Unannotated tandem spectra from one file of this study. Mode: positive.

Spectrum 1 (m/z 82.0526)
TOP, above 50% of base peak:
70.211
MID, 5-20%:
58.294,67.687

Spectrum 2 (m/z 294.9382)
TOP, above 50% of base peak:
90.976,120.003
HIGH, 20-50%:
196.048
MID, 5-20%:
94.078,147.812,155.993,158.964,169.986,175.895,233.905

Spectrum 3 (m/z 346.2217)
TOP, above 50% of base peak:
217.038
HIGH, 20-50%:
195.085,195.137
MID, 5-20%:
69.953,69.963,194.118,195.102,346.222
LOW, below 5%:
105.033,196.091

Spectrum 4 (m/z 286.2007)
TOP, above 50% of base peak:
194.118,195.139
HIGH, 20-50%:
70.061,139.006,195.104
MID, 5-20%:
60.950,107.146,166.823,174.962,195.174,196.090,218.069

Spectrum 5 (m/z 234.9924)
TOP, above 50% of base peak:
55.935,105.034,167.987,181.966,229.987
HIGH, 20-50%:
179.107,211.977
MID, 5-20%:
57.070,163.075,199.976
LOW, below 5%:
95.049,111.044,119.085,125.977,149.977,194.117,234.992

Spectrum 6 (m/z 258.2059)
TOP, above 50% of base peak:
194.117
HIGH, 20-50%:
58.916,96.104,150.985,195.103,196.090

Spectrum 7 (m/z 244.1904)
TOP, above 50% of base peak:
105.034,220.992
HIGH, 20-50%:
194.118,198.185
MID, 5-20%:
116.966,139.984,195.104,203.883

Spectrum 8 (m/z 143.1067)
TOP, above 50% of base peak:
70.605
HIGH, 20-50%:
50.780

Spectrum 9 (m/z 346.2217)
TOP, above 50% of base peak:
217.038
HIGH, 20-50%:
195.138
MID, 5-20%:
69.955,69.964,194.118,195.104
LOW, below 5%:
70.987,85.028,196.092,346.223

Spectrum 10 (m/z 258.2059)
TOP, above 50% of base peak:
70.052,196.143
MID, 5-20%:
52.053,82.094,91.954,96.124,146.188,195.104,225.886,234.290

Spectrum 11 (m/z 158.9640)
TOP, above 50% of base peak:
69.484
MID, 5-20%:
52.882,81.769,100.646,106.688,111.353

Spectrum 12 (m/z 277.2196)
TOP, above 50% of base peak:
99.044
HIGH, 20-50%:
277.220
MID, 5-20%:
218.147
LOW, below 5%:
71.049
